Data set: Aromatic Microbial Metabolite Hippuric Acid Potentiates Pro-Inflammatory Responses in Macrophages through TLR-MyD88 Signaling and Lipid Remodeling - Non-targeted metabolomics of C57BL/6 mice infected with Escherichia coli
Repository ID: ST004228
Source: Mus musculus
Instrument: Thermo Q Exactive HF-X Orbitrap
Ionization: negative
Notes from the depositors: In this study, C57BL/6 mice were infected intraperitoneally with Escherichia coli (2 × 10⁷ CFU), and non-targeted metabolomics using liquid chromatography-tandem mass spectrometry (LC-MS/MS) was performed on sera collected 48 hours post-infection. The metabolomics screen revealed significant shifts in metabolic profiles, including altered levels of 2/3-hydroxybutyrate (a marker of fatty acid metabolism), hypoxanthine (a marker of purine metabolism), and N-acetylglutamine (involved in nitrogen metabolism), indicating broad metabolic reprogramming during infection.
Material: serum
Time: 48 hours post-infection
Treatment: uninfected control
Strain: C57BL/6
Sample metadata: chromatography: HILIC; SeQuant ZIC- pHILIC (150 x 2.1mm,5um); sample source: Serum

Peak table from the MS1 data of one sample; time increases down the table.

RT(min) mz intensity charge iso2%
5.38 134.0490 5.7e5 - -
5.40 121.0294 2.4e6 - -
5.40 85.0295 1.0e6 - -
5.40 131.0349 6.7e5 - -
5.42 73.0295 1.2e6 - -
5.42 277.0737 2.7e5 - -
5.43 119.0349 2.0e6 - -
5.45 189.0405 1.8e6 1 -
5.45 147.0451 1.4e6 1 -
5.45 163.1128 1.1e6 - -
5.45 170.9969 7.5e5 - -
5.45 302.0006 2.8e5 - -
5.45 79.9574 2.4e5 - -
5.47 87.0452 2.3e6 - -
5.47 76.9700 9.6e5 - -
5.47 89.0259 8.7e5 - -
5.47 173.0955 7.2e5 - -
5.49 212.0024 2.5e6 - -
5.49 115.0764 2.3e6 - -
5.49 85.0295 1.1e6 - -
5.51 187.0420 3.7e6 - -
5.51 143.1077 2.8e6 - -
5.51 580.3266 4.3e5 - -
5.51 213.0154 2.9e5 - -
5.53 134.0491 3.3e5 - -
5.57 219.1755 4.5e6 - -
5.57 129.0193 2.5e6 - -
5.57 187.0724 1.8e6 - -
5.57 139.0512 2.7e5 - -
5.58 372.9709 3.1e5 - -
5.62 172.9578 3.7e5 - -
5.62 580.3266 3.0e5 - -
5.64 87.0088 1.8e6 1 -
5.64 84.0091 1.4e6 - -
5.64 196.0727 9.0e5 - -
5.64 78.9189 8.3e5 - -
5.66 87.0088 1.8e6 1 -
5.66 101.0608 1.8e6 - -
5.66 198.9543 2.8e5 - -
5.68 143.1077 2.5e6 - -
5.68 103.0149 2.3e6 - -
5.68 110.0359 3.7e5 - -
5.70 226.0834 7.0e5 1 -
5.72 87.0452 1.9e6 - -
5.73 78.9189 4.6e6 - -
5.73 146.0458 2.8e6 1 -
5.73 140.9192 1.8e6 - -
5.75 121.0294 2.2e6 - -
5.75 178.0721 2.0e6 - -
5.75 101.0608 1.7e6 - -
5.75 84.0091 1.6e6 - -
5.75 73.0295 1.2e6 - -
5.75 169.0982 1.1e6 - -
5.75 187.0420 5.1e5 - -
5.77 130.0872 3.5e6 - -
5.77 142.9172 3.0e6 - -
5.77 258.9211 3.1e5 - -
5.81 157.1234 2.4e6 - -
5.81 116.0716 2.3e6 - -
5.83 138.0196 3.2e6 - -
5.83 221.0667 1.6e6 - -
5.83 322.9885 5.6e5 1 93
5.85 191.0198 1.8e6 - -
5.85 78.9191 2.7e5 - -
5.87 112.9856 2.0e6 - -
5.87 73.0295 1.0e6 - -
5.89 91.0221 2.7e6 - -
5.89 157.1233 2.6e6 - -
5.89 121.0294 2.1e6 - -
5.90 90.0278 7.5e5 - -
5.92 87.0451 1.7e6 - -
5.92 84.0091 1.5e6 - -
5.96 116.0716 4.6e6 - -
5.96 137.1044 3.9e6 - -
5.96 143.1076 2.7e6 - -
5.98 149.0455 5.4e5 - -
6.00 204.0877 4.7e5 - -
6.00 94.9796 3.6e5 - -
6.02 116.0716 4.8e6 - -
6.02 264.1089 1.0e6 1 -
6.02 254.9334 9.7e5 - -
6.03 268.9966 5.1e5 - -
6.03 158.1186 4.5e5 - -
6.05 580.3266 5.2e5 - -
6.05 556.3264 4.3e5 - -
6.07 121.0294 2.0e6 - -
6.09 143.1076 2.5e6 - -
6.09 237.1246 2.4e6 - -
6.09 187.0724 1.7e6 1 -
6.09 202.1085 9.5e5 - -
6.09 252.9354 9.2e5 - -
6.09 266.9987 5.1e5 1 -
6.09 195.9978 4.3e5 - -
6.11 91.0220 2.6e6 - -
6.11 160.0978 5.4e5 1 -
6.11 121.0505 4.3e5 - -
6.11 197.9958 3.9e5 - -
6.11 136.1010 3.2e5 - -
6.13 129.0193 2.0e6 - -
6.15 151.0261 1.5e6 - -
